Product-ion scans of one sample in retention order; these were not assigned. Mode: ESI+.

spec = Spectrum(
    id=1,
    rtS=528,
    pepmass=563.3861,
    peak_list={561.397: 1000, 282.283: 511, 273.177: 445, 557.631: 343, 122.097: 328, 148.089: 328, 271.145: 321, 115.071: 306, 196.112: 292, 229.173: 292}
)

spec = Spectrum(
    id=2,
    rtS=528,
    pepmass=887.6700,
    peak_list={775.542: 1000, 885.644: 743, 776.529: 661, 884.615: 569, 285.121: 486, 885.925: 468, 137.136: 459, 561.340: 459, 257.149: 450, 333.169: 440}
)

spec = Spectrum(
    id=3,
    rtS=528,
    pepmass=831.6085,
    peak_list={719.475: 1000, 545.376: 493, 607.341: 444, 720.469: 444, 366.107: 417, 828.540: 417, 101.071: 389, 392.318: 382, 687.137: 361, 127.120: 354}
)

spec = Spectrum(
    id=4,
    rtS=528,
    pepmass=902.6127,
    peak_list={305.175: 1000, 671.435: 883, 331.118: 819, 303.119: 809, 349.126: 723, 782.563: 723, 900.581: 713, 257.120: 670, 249.260: 649, 899.656: 628}
)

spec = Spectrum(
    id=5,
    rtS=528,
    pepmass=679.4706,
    peak_list={677.471: 1000, 676.458: 770, 537.382: 453, 512.307: 410, 538.385: 403, 377.922: 353, 173.079: 338, 120.054: 324, 606.663: 324, 147.078: 317}
)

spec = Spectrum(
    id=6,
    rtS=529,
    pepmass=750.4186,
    peak_list={709.377: 1000, 711.379: 536, 710.384: 527, 693.347: 239, 712.381: 207, 695.347: 118, 694.346: 100, 487.179: 77, 653.321: 65, 655.308: 47}
)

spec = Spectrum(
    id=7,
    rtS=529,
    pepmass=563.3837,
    peak_list={561.404: 1000, 561.324: 332, 138.070: 238, 310.311: 218, 94.064: 213, 206.131: 213, 463.789: 213, 251.130: 208, 387.245: 203, 560.468: 203}
)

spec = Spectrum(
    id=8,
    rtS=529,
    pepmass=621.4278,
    peak_list={240.960: 1000, 621.421: 912, 242.956: 710, 579.332: 459, 578.342: 317, 409.148: 268, 577.337: 232, 170.938: 210, 222.949: 170, 224.943: 146}
)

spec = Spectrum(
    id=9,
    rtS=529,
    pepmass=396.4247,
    peak_list={340.356: 1000, 310.254: 808, 184.112: 654, 130.158: 641, 224.112: 628, 145.139: 616, 219.922: 616, 295.158: 616, 336.257: 616, 224.136: 590}
)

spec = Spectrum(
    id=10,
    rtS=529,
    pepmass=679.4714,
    peak_list={679.465: 1000, 677.451: 377, 551.310: 172, 495.265: 157, 156.072: 140, 655.807: 140, 122.055: 138, 677.378: 130, 194.127: 128, 304.126: 126}
)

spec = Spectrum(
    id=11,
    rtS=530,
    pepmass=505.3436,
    peak_list={238.159: 1000, 186.984: 836, 97.103: 806, 503.335: 761, 109.111: 731, 271.256: 716, 84.059: 657, 376.434: 657, 156.095: 642, 173.113: 642}
)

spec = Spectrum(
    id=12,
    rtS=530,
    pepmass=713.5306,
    peak_list={537.398: 1000, 710.432: 761, 669.413: 696, 672.853: 631, 381.249: 609, 199.125: 598, 406.225: 598, 712.019: 587, 649.465: 576, 711.444: 566}
)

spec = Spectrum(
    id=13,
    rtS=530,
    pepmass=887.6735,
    peak_list={374.298: 1000, 775.535: 845, 728.534: 738, 219.064: 714, 363.167: 691, 371.116: 691, 277.171: 667, 551.280: 667, 627.441: 655, 643.437: 619}
)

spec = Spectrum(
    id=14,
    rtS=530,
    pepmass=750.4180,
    peak_list={709.380: 1000, 711.380: 448, 710.383: 441, 693.346: 322, 712.382: 237, 694.357: 159, 695.347: 150, 653.318: 98, 487.178: 51, 387.204: 51}
)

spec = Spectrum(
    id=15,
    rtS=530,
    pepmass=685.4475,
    peak_list={683.432: 1000, 127.035: 445, 682.464: 438, 418.213: 417, 533.026: 403, 681.861: 403, 397.463: 389, 301.172: 375, 386.239: 361, 537.399: 361}
)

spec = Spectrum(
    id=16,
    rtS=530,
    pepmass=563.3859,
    peak_list={561.396: 1000, 560.416: 462, 203.147: 431, 187.153: 416, 338.783: 416, 339.175: 416, 559.705: 408, 221.975: 392, 247.247: 392, 122.097: 385}
)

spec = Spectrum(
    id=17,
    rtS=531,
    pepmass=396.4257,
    peak_list={340.359: 1000, 147.114: 623, 286.240: 610, 130.154: 597, 297.182: 597, 122.090: 584, 325.149: 558, 341.355: 545, 149.132: 532, 196.112: 532}
)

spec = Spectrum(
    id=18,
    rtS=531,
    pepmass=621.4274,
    peak_list={240.960: 1000, 242.957: 716, 619.415: 658, 409.155: 455, 577.340: 446, 579.335: 410, 578.321: 383, 340.349: 342, 188.947: 306, 411.141: 275}
)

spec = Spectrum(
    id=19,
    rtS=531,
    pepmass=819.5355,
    peak_list={816.566: 1000, 259.107: 554, 281.102: 469, 817.552: 469, 306.104: 383, 703.457: 383, 707.429: 378, 701.505: 324, 587.360: 311, 756.533: 306}
)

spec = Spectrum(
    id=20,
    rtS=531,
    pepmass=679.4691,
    peak_list={679.459: 1000, 677.456: 281, 495.261: 242, 232.138: 225, 511.259: 218, 676.434: 211, 122.097: 186, 677.794: 186, 477.232: 182, 619.718: 182}
)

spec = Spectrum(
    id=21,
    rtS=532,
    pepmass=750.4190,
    peak_list={709.378: 1000, 710.382: 537, 711.380: 533, 693.349: 311, 694.350: 223, 712.384: 188, 695.349: 177, 653.316: 80, 696.359: 73, 487.183: 62}
)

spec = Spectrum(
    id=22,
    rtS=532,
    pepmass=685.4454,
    peak_list={441.212: 1000, 237.122: 928, 683.422: 900, 445.306: 742, 462.333: 728, 383.136: 714, 416.266: 686, 658.526: 672, 682.491: 672, 241.940: 657}
)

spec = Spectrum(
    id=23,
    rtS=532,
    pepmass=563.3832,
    peak_list={563.379: 1000, 561.385: 298, 523.393: 220, 561.350: 152, 515.342: 146, 185.222: 137, 249.141: 137, 310.184: 134, 315.129: 134, 519.421: 134}
)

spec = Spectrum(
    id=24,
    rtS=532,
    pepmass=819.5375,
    peak_list={259.097: 1000, 817.559: 636, 323.111: 582, 816.556: 553, 231.100: 494, 277.106: 435, 644.428: 412, 475.232: 388, 760.480: 382, 133.987: 359}
)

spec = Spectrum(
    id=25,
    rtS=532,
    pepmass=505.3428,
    peak_list={503.325: 1000, 184.881: 869, 385.746: 853, 463.309: 738, 150.081: 705, 256.179: 688, 320.882: 688, 361.229: 672, 467.312: 656, 233.228: 639}
)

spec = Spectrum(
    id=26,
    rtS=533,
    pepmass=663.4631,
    peak_list={495.263: 1000, 383.140: 831, 439.201: 574, 551.323: 382, 552.326: 341, 440.200: 314, 496.259: 314, 607.384: 257, 327.079: 250, 661.438: 220}
)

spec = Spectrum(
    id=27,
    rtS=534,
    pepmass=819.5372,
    peak_list={158.098: 1000, 259.092: 737, 685.425: 567, 817.587: 491, 760.496: 485, 231.096: 468, 701.484: 468, 632.386: 398, 588.366: 374, 685.118: 374}
)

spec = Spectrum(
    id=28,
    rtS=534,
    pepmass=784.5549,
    peak_list={122.097: 1000, 495.262: 246, 124.089: 188, 123.096: 163, 551.328: 129, 607.379: 108, 226.953: 93, 327.065: 87, 496.261: 87, 782.031: 84}
)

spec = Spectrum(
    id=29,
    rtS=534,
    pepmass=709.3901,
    peak_list={495.269: 1000, 607.398: 552, 551.333: 521, 663.462: 510, 383.137: 438, 706.482: 412, 439.204: 376, 707.464: 376, 707.541: 371, 334.125: 351}
)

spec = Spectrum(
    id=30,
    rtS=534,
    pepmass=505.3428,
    peak_list={467.310: 1000, 175.148: 839, 407.204: 753, 143.087: 592, 503.323: 580, 503.381: 580, 397.250: 555, 465.329: 531, 262.161: 518, 502.358: 518}
)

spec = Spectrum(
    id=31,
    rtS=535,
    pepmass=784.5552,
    peak_list={122.097: 1000, 123.098: 158, 495.269: 155, 124.086: 129, 551.320: 81, 663.457: 46, 439.197: 44, 107.075: 42, 607.388: 36, 106.065: 33}
)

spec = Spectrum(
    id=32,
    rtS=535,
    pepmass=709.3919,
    peak_list={439.202: 1000, 495.263: 582, 551.332: 477, 607.394: 455, 664.467: 360, 663.443: 351, 383.137: 303, 608.396: 283, 440.200: 258, 707.463: 244}
)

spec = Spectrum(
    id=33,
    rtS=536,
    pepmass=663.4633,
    peak_list={495.266: 1000, 439.203: 592, 383.139: 498, 551.327: 495, 496.271: 305, 440.206: 241, 552.330: 219, 327.077: 182, 607.390: 121, 328.080: 86}
)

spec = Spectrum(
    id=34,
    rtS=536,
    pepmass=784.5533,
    peak_list={122.097: 1000, 123.097: 131, 124.087: 110, 495.266: 62, 439.205: 36, 107.073: 32, 607.391: 32, 663.450: 29, 551.329: 23, 608.398: 23}
)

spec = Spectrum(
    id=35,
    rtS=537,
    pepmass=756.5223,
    peak_list={712.382: 1000, 713.387: 614, 711.372: 468, 94.067: 402, 685.432: 343, 696.357: 287, 695.330: 233, 686.441: 192, 331.146: 182, 697.351: 162}
)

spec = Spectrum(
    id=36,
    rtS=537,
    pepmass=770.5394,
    peak_list={108.082: 1000, 109.077: 165, 93.061: 105, 685.443: 86, 439.197: 63, 473.071: 60, 686.443: 53, 102.133: 52, 608.405: 52, 497.270: 50}
)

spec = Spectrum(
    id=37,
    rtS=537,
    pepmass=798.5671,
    peak_list={136.112: 1000, 137.110: 292, 495.266: 112, 121.092: 89, 107.075: 80, 126.159: 69, 136.025: 69, 607.384: 69, 795.524: 68, 796.806: 63}
)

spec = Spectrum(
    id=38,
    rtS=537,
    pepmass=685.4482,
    peak_list={685.436: 1000}
)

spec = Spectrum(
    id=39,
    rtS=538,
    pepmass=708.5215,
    peak_list={551.326: 1000, 495.266: 961, 439.201: 769, 496.266: 584, 607.401: 559, 383.140: 488, 440.208: 385, 663.452: 371, 384.144: 366, 327.074: 356}
)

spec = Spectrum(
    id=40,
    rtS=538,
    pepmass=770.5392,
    peak_list={108.081: 1000, 109.077: 238, 685.443: 111, 686.446: 68, 158.967: 54, 53.992: 51, 96.076: 49, 58.086: 46, 767.502: 46, 107.948: 46}
)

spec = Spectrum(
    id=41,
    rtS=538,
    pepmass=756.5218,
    peak_list={712.384: 1000, 685.434: 776, 94.066: 722, 686.441: 593, 713.377: 483, 711.382: 444, 687.433: 344, 696.356: 203, 387.210: 168, 632.410: 144}
)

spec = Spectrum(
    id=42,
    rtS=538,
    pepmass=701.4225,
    peak_list={701.423: 1000, 698.486: 700, 698.995: 700, 226.953: 470, 617.373: 375, 699.497: 365, 698.961: 305, 479.793: 265, 699.442: 265, 158.963: 260}
)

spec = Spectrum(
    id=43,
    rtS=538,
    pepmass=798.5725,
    peak_list={136.113: 1000, 137.109: 354, 134.096: 188, 133.079: 98, 795.537: 93, 796.556: 85, 796.517: 81, 551.335: 71, 134.176: 68, 686.453: 64}
)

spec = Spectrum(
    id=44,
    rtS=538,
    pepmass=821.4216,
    peak_list={685.436: 1000, 686.443: 430, 158.098: 308, 161.108: 263, 162.130: 159, 164.142: 98, 159.093: 76, 158.151: 75, 146.082: 69, 687.443: 69}
)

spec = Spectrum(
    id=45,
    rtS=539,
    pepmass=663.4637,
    peak_list={495.265: 1000, 439.204: 763, 383.142: 621, 327.080: 407, 551.326: 350, 496.269: 296, 440.205: 228, 384.146: 202, 607.385: 105, 552.331: 104}
)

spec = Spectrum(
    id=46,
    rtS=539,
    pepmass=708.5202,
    peak_list={495.268: 1000, 551.324: 916, 439.200: 890, 607.385: 779, 663.455: 622, 496.276: 619, 552.332: 485, 383.140: 448, 608.396: 363, 440.210: 305}
)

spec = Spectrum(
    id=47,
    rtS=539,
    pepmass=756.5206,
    peak_list={712.380: 1000, 685.435: 898, 686.441: 760, 94.065: 721, 711.387: 471, 713.383: 348, 714.402: 178, 687.437: 125, 226.956: 119, 200.124: 103}
)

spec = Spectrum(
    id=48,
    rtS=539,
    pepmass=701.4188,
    peak_list={226.951: 1000, 698.997: 893, 699.462: 806, 699.500: 796, 698.482: 719, 158.964: 699, 602.431: 612, 684.672: 602, 182.185: 573, 184.105: 495}
)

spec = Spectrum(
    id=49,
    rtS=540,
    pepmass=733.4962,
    peak_list={733.485: 1000, 689.450: 667, 688.425: 558, 279.088: 536, 161.098: 519, 673.474: 481, 233.075: 432, 648.436: 415, 731.521: 404, 495.266: 399}
)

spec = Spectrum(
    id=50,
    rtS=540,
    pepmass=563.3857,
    peak_list={561.357: 1000, 561.397: 991, 226.955: 766, 158.960: 676, 407.265: 504, 494.287: 450, 528.319: 423, 503.315: 414, 516.578: 414, 359.764: 396}
)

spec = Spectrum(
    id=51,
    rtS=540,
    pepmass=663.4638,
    peak_list={495.267: 1000, 439.205: 853, 383.143: 686, 327.080: 450, 551.330: 385, 496.270: 323, 440.209: 307, 384.145: 176, 607.391: 164, 552.330: 146}
)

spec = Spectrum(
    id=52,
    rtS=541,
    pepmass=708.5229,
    peak_list={495.265: 1000, 439.202: 791, 383.139: 606, 551.328: 604, 607.390: 563, 496.267: 455, 440.208: 411, 608.391: 352, 552.326: 276, 663.456: 243}
)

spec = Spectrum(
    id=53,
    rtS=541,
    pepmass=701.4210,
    peak_list={699.482: 1000, 698.494: 713, 698.977: 600, 645.369: 330, 612.429: 287, 596.881: 252, 699.053: 244, 637.775: 230, 681.443: 226, 443.231: 222}
)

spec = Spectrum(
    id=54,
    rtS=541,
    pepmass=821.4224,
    peak_list={685.435: 1000, 686.440: 581, 162.127: 454, 158.098: 344, 161.107: 227, 687.441: 157, 135.054: 67, 313.204: 58, 147.915: 55, 818.521: 54}
)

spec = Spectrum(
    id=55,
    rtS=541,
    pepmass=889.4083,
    peak_list={158.965: 1000, 226.953: 594, 227.153: 590, 225.140: 574, 228.172: 471, 685.441: 467, 230.174: 389, 159.966: 353, 226.155: 340, 227.121: 336}
)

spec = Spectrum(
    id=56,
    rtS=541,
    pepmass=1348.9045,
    peak_list={685.434: 1000, 686.438: 560, 687.439: 170, 688.451: 65, 685.592: 47, 691.925: 37, 691.406: 31, 547.601: 27, 120.987: 25, 453.141: 25}
)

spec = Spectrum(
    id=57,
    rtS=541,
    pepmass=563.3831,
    peak_list={563.378: 1000, 561.397: 234, 226.957: 140, 560.347: 135, 418.064: 132, 271.155: 123, 478.369: 113, 517.443: 111, 169.084: 109, 158.970: 104}
)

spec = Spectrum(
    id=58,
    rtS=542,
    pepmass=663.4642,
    peak_list={439.205: 1000, 495.266: 720, 383.142: 704, 551.331: 347, 327.078: 325, 496.270: 284, 440.207: 218, 552.334: 147, 384.146: 127, 328.083: 81}
)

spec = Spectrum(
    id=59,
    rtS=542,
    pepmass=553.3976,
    peak_list={313.182: 1000, 314.187: 286, 551.364: 257, 315.177: 173, 108.138: 150, 111.118: 147, 167.079: 139, 551.244: 121, 174.131: 116, 245.006: 113}
)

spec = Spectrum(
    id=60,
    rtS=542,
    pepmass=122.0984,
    peak_list={107.073: 1000, 106.065: 532, 92.050: 362, 120.082: 305, 122.095: 206, 108.082: 184}
)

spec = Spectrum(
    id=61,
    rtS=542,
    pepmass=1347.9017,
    peak_list={685.436: 1000, 686.441: 545, 687.442: 179, 691.418: 51, 688.437: 34, 664.463: 21}
)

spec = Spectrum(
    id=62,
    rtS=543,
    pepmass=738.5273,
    peak_list={495.263: 1000, 735.495: 871, 197.990: 667, 219.061: 641, 439.206: 641, 669.396: 628, 736.501: 628, 192.177: 615, 201.049: 615, 496.277: 590}
)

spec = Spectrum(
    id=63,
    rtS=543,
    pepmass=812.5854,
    peak_list={150.129: 1000, 148.112: 342, 147.090: 281, 151.125: 149, 149.112: 133, 686.425: 127, 151.030: 110, 395.915: 99, 685.428: 86, 654.424: 82}
)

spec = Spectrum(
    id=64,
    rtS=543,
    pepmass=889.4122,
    peak_list={158.962: 1000, 227.157: 917, 226.953: 724, 228.174: 694, 685.432: 635, 225.136: 465, 887.652: 418, 225.200: 371, 445.934: 353, 686.458: 347}
)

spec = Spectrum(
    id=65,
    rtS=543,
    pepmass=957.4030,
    peak_list={226.953: 1000, 158.963: 758, 685.418: 391, 292.168: 311, 297.192: 308, 294.145: 288, 292.201: 268, 299.213: 261, 293.167: 242, 300.700: 232}
)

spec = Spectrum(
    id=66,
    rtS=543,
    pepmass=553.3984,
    peak_list={313.182: 1000, 314.187: 259, 315.184: 121, 475.387: 101, 551.463: 101, 226.946: 89, 229.921: 89, 551.414: 89, 127.041: 85, 551.609: 83}
)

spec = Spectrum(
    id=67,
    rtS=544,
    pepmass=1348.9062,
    peak_list={685.436: 1000, 686.439: 493, 687.442: 178, 688.445: 27, 703.457: 22, 691.914: 21}
)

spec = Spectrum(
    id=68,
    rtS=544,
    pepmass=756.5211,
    peak_list={685.432: 1000, 686.435: 894, 712.386: 327, 713.390: 276, 94.066: 235, 687.441: 139, 711.378: 121, 696.354: 113, 94.082: 105, 495.256: 74}
)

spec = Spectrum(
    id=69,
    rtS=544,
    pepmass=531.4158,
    peak_list={105.002: 1000, 387.253: 573, 529.356: 573, 106.004: 561, 147.081: 500, 245.217: 488, 96.020: 476, 285.729: 476, 119.090: 463, 473.332: 463}
)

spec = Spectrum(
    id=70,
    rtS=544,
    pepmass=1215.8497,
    peak_list={553.387: 1000, 313.180: 427, 554.389: 400, 555.391: 219, 314.181: 157, 315.184: 67, 263.208: 65, 553.462: 60, 554.069: 59, 430.928: 58}
)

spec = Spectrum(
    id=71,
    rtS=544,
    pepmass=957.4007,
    peak_list={226.952: 1000, 158.964: 404, 685.437: 343, 299.208: 295, 686.437: 187, 295.141: 177, 293.177: 169, 300.137: 150, 953.606: 148, 292.170: 145}
)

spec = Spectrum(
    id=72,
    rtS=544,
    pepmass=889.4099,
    peak_list={158.964: 1000, 685.443: 366, 226.954: 337, 228.176: 333, 887.634: 304, 227.153: 298, 229.138: 288, 230.151: 278, 226.148: 272, 225.141: 265}
)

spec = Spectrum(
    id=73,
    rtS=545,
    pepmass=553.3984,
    peak_list={313.182: 1000, 314.189: 309, 135.114: 221, 550.608: 212, 553.392: 212, 298.339: 194, 312.200: 146, 264.213: 130, 200.854: 127, 299.242: 121}
)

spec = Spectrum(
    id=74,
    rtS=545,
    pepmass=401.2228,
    peak_list={147.114: 1000, 344.019: 795, 353.180: 771, 191.139: 732, 264.047: 606, 352.679: 504, 230.824: 496, 345.166: 488, 353.693: 472, 325.148: 449}
)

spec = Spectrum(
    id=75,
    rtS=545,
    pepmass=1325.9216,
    peak_list={607.390: 1000, 551.328: 995, 663.453: 828, 495.269: 588, 664.459: 440, 496.269: 277, 608.392: 271, 439.200: 199, 552.332: 190, 665.456: 122}
)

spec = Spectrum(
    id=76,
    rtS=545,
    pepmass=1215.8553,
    peak_list={553.388: 1000, 313.181: 675, 554.389: 510, 685.428: 147, 314.188: 107, 312.170: 99, 252.884: 98, 475.101: 96, 312.820: 94, 226.955: 89}
)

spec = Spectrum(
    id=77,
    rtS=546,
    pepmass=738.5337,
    peak_list={495.277: 1000, 260.091: 824, 265.975: 743, 551.335: 702, 193.087: 689, 412.237: 689, 401.941: 675, 708.546: 662, 280.082: 648, 685.439: 648}
)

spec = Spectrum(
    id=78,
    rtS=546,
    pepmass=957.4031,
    peak_list={226.951: 1000, 294.171: 755, 685.428: 626, 299.208: 555, 298.256: 522, 158.960: 503, 663.442: 497, 296.139: 445, 940.881: 439, 98.092: 413}
)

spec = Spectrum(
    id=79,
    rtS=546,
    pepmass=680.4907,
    peak_list={495.267: 1000, 439.204: 768, 551.330: 517, 383.142: 385, 496.271: 347, 607.392: 276, 440.208: 245, 552.332: 190, 608.394: 170, 384.145: 122}
)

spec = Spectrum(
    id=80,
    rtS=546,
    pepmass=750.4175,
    peak_list={709.380: 1000, 685.433: 769, 710.384: 668, 711.382: 635, 712.384: 269, 686.440: 234, 693.348: 211, 695.354: 103, 713.381: 95, 387.212: 79}
)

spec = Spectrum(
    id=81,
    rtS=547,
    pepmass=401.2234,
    peak_list={191.146: 1000, 147.115: 917, 344.662: 896, 352.674: 779, 262.049: 731, 353.676: 586, 278.081: 552, 264.034: 545, 222.018: 531, 228.021: 469}
)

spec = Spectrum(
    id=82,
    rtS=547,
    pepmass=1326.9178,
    peak_list={663.452: 1000, 495.265: 946, 607.392: 854, 551.329: 788, 664.459: 393, 496.271: 349, 552.331: 337, 608.392: 304, 665.466: 163, 439.204: 156}
)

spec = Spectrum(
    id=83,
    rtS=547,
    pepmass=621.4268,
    peak_list={448.299: 1000, 437.763: 604, 412.932: 583, 253.074: 531, 289.900: 458, 415.330: 448, 291.685: 437, 509.928: 437, 478.325: 416, 511.263: 416}
)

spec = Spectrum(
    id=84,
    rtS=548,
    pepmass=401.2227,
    peak_list={222.019: 1000, 264.033: 733, 147.115: 574, 262.053: 549, 191.139: 490, 266.106: 416, 210.032: 406, 264.098: 386, 311.023: 352, 317.136: 312}
)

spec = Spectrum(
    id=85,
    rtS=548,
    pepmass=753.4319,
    peak_list={685.434: 1000, 709.380: 750, 711.376: 602, 710.386: 557, 686.436: 463, 712.390: 427, 693.349: 286, 94.067: 250, 694.340: 202, 647.429: 164}
)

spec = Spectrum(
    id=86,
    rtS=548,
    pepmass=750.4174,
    peak_list={709.379: 1000, 711.384: 567, 685.437: 551, 710.382: 445, 712.385: 322, 686.445: 229, 693.355: 192, 696.352: 126, 695.341: 110, 692.426: 91}
)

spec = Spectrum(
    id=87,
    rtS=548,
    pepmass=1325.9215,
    peak_list={663.453: 1000, 495.266: 917, 551.329: 844, 607.393: 614, 608.393: 600, 664.458: 596, 552.331: 508, 496.273: 408, 665.458: 253, 553.331: 122}
)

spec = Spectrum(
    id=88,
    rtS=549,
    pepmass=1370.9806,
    peak_list={663.454: 1000, 607.389: 510, 551.326: 488, 664.457: 406, 608.396: 325, 495.270: 270, 708.511: 239, 552.337: 179, 665.463: 162, 496.273: 125}
)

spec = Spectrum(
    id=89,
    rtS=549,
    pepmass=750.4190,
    peak_list={709.380: 1000, 711.382: 624, 710.386: 531, 685.435: 514, 693.351: 414, 712.380: 212, 694.359: 196, 695.352: 164, 647.428: 143, 696.356: 137}
)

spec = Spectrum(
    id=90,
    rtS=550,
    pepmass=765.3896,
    peak_list={108.082: 1000, 685.420: 392, 725.362: 330, 552.168: 325, 665.302: 306, 763.575: 297, 719.491: 287, 669.308: 282, 243.022: 263, 270.323: 263}
)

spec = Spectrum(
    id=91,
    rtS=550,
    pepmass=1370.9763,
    peak_list={663.450: 1000, 664.456: 612, 607.392: 602, 495.268: 483, 551.327: 397, 708.510: 269, 608.393: 201, 665.467: 185, 709.512: 144, 496.276: 139}
)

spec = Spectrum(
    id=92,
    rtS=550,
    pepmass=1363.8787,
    peak_list={701.406: 1000, 702.411: 358, 703.408: 206, 663.443: 135, 607.390: 133, 551.325: 89, 704.406: 82, 495.260: 80, 365.205: 57, 664.469: 57}
)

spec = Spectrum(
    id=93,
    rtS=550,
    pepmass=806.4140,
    peak_list={664.323: 1000, 665.305: 500, 648.298: 367, 553.195: 349, 142.095: 291, 665.316: 284, 666.305: 266, 721.340: 266, 594.229: 263, 148.109: 259}
)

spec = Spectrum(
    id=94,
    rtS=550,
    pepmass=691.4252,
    peak_list={688.442: 1000, 687.455: 538, 551.337: 338, 495.262: 295, 439.201: 266, 689.445: 259, 607.397: 233, 688.520: 216, 496.244: 203, 175.128: 190}
)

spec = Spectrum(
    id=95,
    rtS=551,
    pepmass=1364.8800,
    peak_list={701.407: 1000, 702.414: 529, 663.450: 299, 703.419: 252, 607.392: 217, 551.330: 152, 705.378: 72, 704.389: 68, 686.441: 66, 664.462: 61}
)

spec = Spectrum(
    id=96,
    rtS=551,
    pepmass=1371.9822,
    peak_list={663.451: 1000, 607.389: 548, 664.457: 537, 551.330: 410, 708.511: 319, 608.399: 302, 495.266: 263, 552.323: 253, 496.263: 252, 709.510: 167}
)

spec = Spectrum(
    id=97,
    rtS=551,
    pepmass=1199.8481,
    peak_list={537.393: 1000, 538.396: 592, 685.436: 438, 686.444: 333, 539.399: 301, 537.480: 141, 540.390: 141, 470.824: 132, 368.816: 122, 462.415: 107}
)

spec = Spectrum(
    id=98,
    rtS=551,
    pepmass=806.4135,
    peak_list={664.314: 1000, 665.312: 594, 765.380: 514, 666.304: 418, 609.263: 345, 648.299: 341, 148.113: 317, 766.373: 301, 608.258: 249, 145.075: 245}
)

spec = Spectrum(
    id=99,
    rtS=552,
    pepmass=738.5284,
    peak_list={399.256: 1000, 406.229: 984, 736.978: 984, 691.982: 950, 685.437: 883, 273.921: 867, 288.918: 817, 546.441: 800, 439.201: 783, 197.979: 767}
)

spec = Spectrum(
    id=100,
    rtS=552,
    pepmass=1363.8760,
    peak_list={701.409: 1000, 702.408: 588, 703.415: 211, 663.440: 177, 495.270: 120, 704.415: 110, 607.386: 55, 551.323: 52, 686.430: 52, 368.667: 48}
)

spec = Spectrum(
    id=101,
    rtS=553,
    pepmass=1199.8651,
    peak_list={537.393: 1000, 538.401: 653, 685.434: 391, 686.430: 349, 539.398: 270, 461.829: 110, 537.036: 96, 538.519: 90, 536.384: 89, 540.383: 89}
)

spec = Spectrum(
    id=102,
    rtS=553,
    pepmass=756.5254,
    peak_list={685.434: 1000, 686.436: 960, 687.440: 448, 94.065: 443, 712.389: 423, 607.384: 308, 126.878: 303, 335.003: 269, 94.012: 244, 187.772: 239}
)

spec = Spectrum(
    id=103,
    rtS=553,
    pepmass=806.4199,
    peak_list={664.313: 1000, 666.297: 451, 666.328: 405, 765.387: 397, 648.275: 392, 665.323: 371, 667.330: 342, 592.217: 270, 685.416: 270, 539.864: 253}
)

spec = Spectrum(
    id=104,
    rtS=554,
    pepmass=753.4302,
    peak_list={709.381: 1000, 685.440: 973, 686.437: 633, 711.374: 561, 710.391: 354, 712.368: 347, 693.352: 296, 694.371: 279, 693.422: 208, 713.374: 208}
)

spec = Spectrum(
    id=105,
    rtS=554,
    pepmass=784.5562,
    peak_list={122.097: 1000, 123.094: 349, 685.431: 312, 124.083: 221, 107.072: 203, 496.254: 195, 747.395: 189, 781.511: 179, 106.076: 152, 607.378: 152}
)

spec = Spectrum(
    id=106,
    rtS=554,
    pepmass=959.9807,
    peak_list={299.208: 1000, 685.438: 727, 301.200: 383, 687.434: 357, 316.781: 351, 683.948: 351, 301.895: 344, 776.742: 344, 795.952: 344, 292.174: 338}
)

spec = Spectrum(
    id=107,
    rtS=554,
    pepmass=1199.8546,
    peak_list={537.396: 1000, 685.428: 540, 538.398: 426, 539.402: 239, 686.444: 210, 477.916: 201, 687.436: 187, 683.625: 157, 427.854: 146, 346.802: 143}
)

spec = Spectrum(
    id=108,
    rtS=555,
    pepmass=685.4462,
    peak_list={685.437: 1000, 441.204: 15, 147.117: 14, 439.197: 14, 495.264: 13, 497.279: 13, 328.076: 12, 384.150: 12, 554.333: 12, 553.324: 11}
)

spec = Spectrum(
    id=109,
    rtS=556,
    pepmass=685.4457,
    peak_list={685.437: 1000, 497.278: 37, 641.505: 32, 368.228: 31, 457.916: 31, 436.486: 28, 93.937: 27, 211.834: 26, 440.198: 26, 253.093: 26}
)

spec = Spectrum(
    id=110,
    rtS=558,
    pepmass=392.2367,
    peak_list={147.118: 1000, 212.959: 347, 311.067: 337, 251.015: 320, 102.927: 296, 305.041: 286, 149.024: 273, 269.023: 226, 270.023: 226, 140.919: 219}
)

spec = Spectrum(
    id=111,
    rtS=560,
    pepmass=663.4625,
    peak_list={495.262: 1000, 551.331: 902, 383.143: 711, 327.073: 691, 440.208: 579, 439.208: 520, 552.336: 505, 214.914: 451, 232.931: 387, 251.046: 387}
)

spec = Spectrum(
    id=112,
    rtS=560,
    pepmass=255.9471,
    peak_list={140.918: 1000, 210.121: 381, 96.929: 354, 121.954: 340, 166.989: 333, 217.849: 326, 112.924: 320, 225.871: 313, 156.889: 306, 213.829: 306}
)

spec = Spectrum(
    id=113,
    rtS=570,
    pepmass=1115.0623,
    peak_list={194.035: 1000, 196.032: 565, 856.508: 250, 328.074: 232, 789.110: 210, 677.716: 174, 194.122: 163, 149.015: 159, 176.025: 156, 54.074: 149}
)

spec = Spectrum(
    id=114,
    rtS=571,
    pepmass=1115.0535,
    peak_list={194.033: 1000, 196.034: 271, 129.911: 236, 158.967: 182, 110.117: 154, 154.186: 146, 198.119: 132, 176.027: 129, 405.291: 114, 204.031: 111}
)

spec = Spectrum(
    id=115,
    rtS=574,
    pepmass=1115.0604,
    peak_list={196.033: 1000, 194.036: 956, 192.023: 320, 153.880: 271, 151.950: 259, 875.319: 247, 161.904: 235, 195.038: 223, 970.120: 211, 946.934: 178}
)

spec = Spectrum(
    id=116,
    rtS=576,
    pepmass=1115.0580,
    peak_list={194.034: 1000, 196.033: 402, 195.035: 127, 61.938: 121, 207.941: 108, 198.037: 106, 1035.463: 104, 421.240: 99, 197.035: 91, 455.427: 91}
)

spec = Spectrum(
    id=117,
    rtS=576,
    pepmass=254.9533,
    peak_list={183.911: 1000, 139.973: 578, 198.937: 522, 184.911: 500, 195.912: 500, 157.046: 489, 168.923: 489, 185.924: 489, 203.948: 456, 165.897: 444}
)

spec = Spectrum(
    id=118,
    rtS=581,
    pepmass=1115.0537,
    peak_list={194.035: 1000, 196.033: 423, 330.859: 207, 193.083: 140, 192.020: 134, 939.251: 134, 173.126: 128, 211.999: 128, 627.731: 128, 487.922: 125}
)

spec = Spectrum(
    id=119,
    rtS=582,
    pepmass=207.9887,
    peak_list={168.930: 1000, 142.022: 573, 91.903: 447, 138.974: 437, 144.964: 398, 186.932: 398, 178.917: 379, 174.980: 359, 177.912: 350, 132.904: 320}
)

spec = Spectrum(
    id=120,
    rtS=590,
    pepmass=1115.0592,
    peak_list={194.035: 1000, 196.037: 450, 817.142: 190, 826.625: 176, 168.019: 159, 732.914: 127, 195.038: 125, 911.475: 125, 197.033: 113, 199.052: 110}
)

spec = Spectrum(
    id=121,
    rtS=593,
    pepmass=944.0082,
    peak_list={287.056: 1000, 160.994: 846, 699.636: 808, 729.497: 788, 739.411: 788, 865.268: 750, 816.647: 634, 751.109: 615, 773.872: 577, 921.971: 538}
)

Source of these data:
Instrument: maXis
Study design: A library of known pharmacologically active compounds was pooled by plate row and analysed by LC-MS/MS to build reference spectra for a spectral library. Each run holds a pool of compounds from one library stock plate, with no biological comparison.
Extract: methanol
Dose: 10 µM
Run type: standard
Title: NIH Pharmacologically Active Library
